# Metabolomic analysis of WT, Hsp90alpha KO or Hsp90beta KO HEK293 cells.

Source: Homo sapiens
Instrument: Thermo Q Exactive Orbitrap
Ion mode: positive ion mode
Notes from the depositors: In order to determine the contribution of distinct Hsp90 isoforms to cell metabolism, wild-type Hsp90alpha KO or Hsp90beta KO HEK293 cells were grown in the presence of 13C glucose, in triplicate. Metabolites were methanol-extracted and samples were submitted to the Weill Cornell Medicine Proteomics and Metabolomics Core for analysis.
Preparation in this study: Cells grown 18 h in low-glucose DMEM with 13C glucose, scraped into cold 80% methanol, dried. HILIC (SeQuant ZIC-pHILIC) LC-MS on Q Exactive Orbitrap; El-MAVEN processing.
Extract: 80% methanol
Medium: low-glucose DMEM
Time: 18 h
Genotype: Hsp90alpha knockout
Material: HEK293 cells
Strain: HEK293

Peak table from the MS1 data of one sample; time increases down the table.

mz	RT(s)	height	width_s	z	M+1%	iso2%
886.811	656	3.4e5	6	-	-	-
795.780	656	2.8e5	6	-	-	-
104.106	656	2.7e5	9	-	-	-
73.377	656	2.0e5	13	-	-	-
80.973	656	9.2e4	21	-	-	-
84.169	657	2.1e5	11	-	-	-
522.174	657	1.2e5	8	-	-	-
146.344	657	8.8e4	11	-	-	-
696.204	659	9.0e4	19	-	-	-
285.193	659	8.9e4	9	-	-	-
919.299	660	2.8e5	5	-	-	-
827.765	660	2.4e5	7	-	-	-
151.354	660	9.6e4	5	-	-	-
86.096	661	3.9e5	8	-	-	-
493.152	661	3.3e5	14	-	-	-
981.306	661	2.9e5	9	-	-	-
309.867	661	2.0e5	7	-	-	-
389.345	662	3.0e5	13	-	-	-
83.918	662	1.9e5	6	-	-	-
683.468	662	1.5e5	5	-	-	-
79.779	662	8.8e4	5	-	-	-
890.275	663	2.8e5	5	-	-	-
233.059	664	4.0e5	16	-	-	-
76.021	664	2.8e5	7	-	-	-
129.066	664	6.4e4	11	-	-	-
493.163	666	3.2e5	18	-	-	-
77.021	666	2.2e5	15	-	-	-
122.257	666	2.1e5	9	-	-	-
291.064	666	1.8e5	7	-	-	-
140.011	666	7.5e4	19	-	-	-
889.773	667	2.3e5	7	-	-	-
162.022	667	2.1e5	6	-	-	-
186.052	667	1.4e5	12	-	-	-
736.231	667	1.3e5	7	-	-	-
952.283	668	1.6e5	6	-	-	-
222.029	668	6.7e4	8	-	-	-
463.125	669	2.6e5	14	-	-	-
235.022	669	2.4e5	6	-	-	-
399.144	669	1.9e5	13	-	-	-
820.222	669	1.3e5	13	-	-	-
189.087	671	3.6e5	13	-	-	-
153.077	671	2.0e5	5	-	-	-
414.163	671	7.2e4	13	-	-	-
130.044	673	3.3e5	6	-	-	-
252.107	673	3.2e5	12	-	-	-
429.056	673	1.2e5	8	-	-	-
134.063	673	1.2e5	7	-	-	-
148.308	673	6.0e4	9	-	-	-
206.152	674	1.7e5	22	-	-	-
282.118	674	1.6e5	12	-	-	-
151.064	674	1.6e5	9	-	-	-
162.022	674	1.3e5	11	-	-	-
75.031	674	6.4e4	12	-	-	-
279.129	675	3.1e5	11	-	-	-
90.091	675	2.6e5	54	-	-	-
170.057	675	2.5e5	37	-	-	-
131.047	675	1.6e5	9	-	-	-
226.101	675	1.5e5	9	-	-	-
86.353	675	1.3e5	8	-	-	-
310.463	675	7.0e4	9	-	-	-
471.140	676	2.4e5	14	-	-	-
784.243	676	1.9e5	11	-	-	-
595.158	676	1.9e5	15	-	-	-
101.751	676	1.4e5	6	-	-	-
91.324	676	6.7e4	9	-	-	-
184.035	676	6.4e4	8	-	-	-
73.707	676	5.2e4	8	-	-	-
148.079	677	3.3e5	8	-	-	-
148.072	677	3.2e5	13	-	-	-
172.060	677	3.1e5	14	-	-	-
201.066	677	2.2e5	376	-	-	-
293.091	677	2.0e5	13	-	-	-
316.133	677	1.8e5	7	-	-	-
103.087	677	1.6e5	63	-	-	-
194.084	677	1.4e5	32	-	-	-
184.045	677	1.2e5	6	-	-	-
170.039	677	1.1e5	8	-	-	-
184.346	677	1.1e5	15	-	-	-
310.056	677	1.1e5	17	-	-	-
154.016	677	1.0e5	9	-	-	-
147.814	677	5.7e4	6	-	-	-
148.073	678	2.9e5	13	-	-	-
276.084	678	2.2e5	12	-	-	-
208.092	678	2.1e5	11	-	-	-
623.160	678	1.8e5	15	-	-	-
331.126	678	1.5e5	17	-	-	-
365.112	678	1.2e5	6	-	-	-
85.028	678	1.1e5	13	-	-	-
124.039	678	1.1e5	19	-	-	-
144.138	678	1.1e5	6	-	-	-
440.144	678	6.0e4	13	-	-	-
499.142	680	3.9e5	15	-	-	-
130.045	680	2.6e5	19	-	-	-
194.048	680	1.3e5	8	-	-	-
493.122	680	1.3e5	12	-	-	-
666.131	680	9.4e4	9	-	-	-
276.119	680	8.7e4	14	-	-	-
128.143	680	8.2e4	7	-	-	-
664.115	680	8.1e4	7	-	-	-
806.224	680	4.7e4	7	-	-	-
147.865	680	4.1e4	9	-	-	-
556.742	680	4.0e4	8	-	-	-
316.076	681	3.4e5	14	1	12	-
232.140	681	3.0e5	19	-	-	-
353.108	681	2.2e5	20	-	-	-
98.984	681	1.4e5	7	-	-	-
478.164	681	1.2e5	8	-	-	-
72.081	681	1.1e5	21	-	-	-
347.167	681	9.0e4	11	-	-	-
519.179	681	8.9e4	25	-	-	-
264.047	681	8.9e4	11	-	-	-
297.120	681	8.8e4	15	-	-	-
139.050	681	7.9e4	5	-	-	-
340.080	681	7.6e4	6	-	-	-
349.117	681	4.0e4	12	-	-	-
116.107	682	1.3e5	378	-	-	-
613.158	682	1.1e5	42	-	-	-
222.029	682	9.0e4	9	-	-	-
232.101	682	8.8e4	12	-	-	-
289.078	682	7.4e4	13	-	-	-
97.040	682	6.7e4	12	-	-	-
617.139	682	6.3e4	11	-	-	-
158.037	683	1.1e5	8	-	-	-
323.101	683	9.7e4	28	-	-	-
201.087	683	8.1e4	9	-	-	-
170.096	683	7.7e4	7	-	-	-
170.042	683	7.6e4	14	-	-	-
270.064	683	7.0e4	8	-	-	-
159.076	683	6.0e4	8	-	-	-
151.064	683	5.9e4	9	-	-	-
262.151	683	5.9e4	8	-	-	-
125.090	683	5.4e4	40	-	-	-
489.114	684	2.7e5	13	1	19	-
346.047	684	1.6e5	26	-	-	-
452.187	684	1.1e5	13	-	-	-
494.131	684	9.6e4	7	-	-	-
207.058	684	8.6e4	9	-	-	-
133.105	684	8.3e4	115	-	-	-
111.092	684	7.0e4	12	-	-	-
333.060	684	6.9e4	17	-	-	-
400.145	684	6.4e4	9	-	-	-
125.000	685	2.7e5	17	-	-	-
274.068	685	1.3e5	13	-	-	-
404.235	685	8.8e4	6	-	-	-
192.024	685	8.2e4	11	-	-	-
493.091	685	7.9e4	9	-	-	-
93.065	685	6.3e4	19	-	-	-
124.059	685	6.0e4	6	-	-	-
353.087	685	5.3e4	11	-	-	-
204.134	687	1.3e5	14	-	-	-
352.054	687	1.1e5	11	-	-	-
129.066	687	9.0e4	54	-	-	-
790.103	687	8.4e4	8	-	-	-
143.081	687	7.6e4	7	-	-	-
234.077	687	6.1e4	12	-	-	-
773.137	687	5.6e4	8	-	-	-
392.287	687	5.3e4	18	-	-	-
511.096	687	4.9e4	7	-	-	-
178.008	687	4.7e4	9	-	-	-
293.084	687	4.6e4	13	-	-	-
207.159	687	4.3e4	15	-	-	-
206.077	688	9.0e4	13	-	-	-
305.117	688	7.1e4	11	-	-	-
134.049	688	6.6e4	15	-	-	-
125.107	688	5.2e4	15	-	-	-
184.140	688	5.2e4	9	-	-	-
169.079	688	5.1e4	9	-	-	-
138.066	688	5.1e4	4	-	-	-
280.096	688	5.1e4	9	-	-	-
126.066	688	4.8e4	6	-	-	-
217.107	688	4.8e4	17	-	-	-
116.034	689	2.3e5	13	-	-	-
326.095	689	1.5e5	9	-	-	-
277.103	689	1.0e5	13	-	-	-
139.086	689	8.4e4	13	-	-	-
149.023	689	6.3e4	14	-	-	-
424.156	689	6.1e4	9	-	-	-
148.109	689	5.2e4	7	-	-	-
159.157	689	4.8e4	366	-	-	-
306.075	690	1.9e5	33	-	-	-
451.167	690	1.2e5	14	-	-	-
74.024	690	1.1e5	18	-	-	-
110.071	690	1.1e5	34	-	-	-
653.109	690	9.8e4	7	-	-	-
98.984	690	8.9e4	14	-	-	-
487.179	690	8.6e4	12	-	-	-
438.124	690	5.9e4	6	-	-	-
177.033	690	5.6e4	19	-	-	-
507.111	691	3.5e5	15	1	20	-
157.080	691	2.4e5	46	-	-	-
157.061	691	2.0e5	14	-	-	-
202.180	691	1.4e5	370	-	-	-
328.125	691	1.3e5	9	-	-	-
258.074	691	1.2e5	14	-	-	-
184.037	691	7.0e4	9	-	-	-
173.092	691	6.4e4	36	-	-	-
94.053	691	5.6e4	8	-	-	-
148.088	691	4.8e4	7	-	-	-
126.128	691	3.0e4	14	-	-	-
137.055	693	2.9e5	14	-	-	-
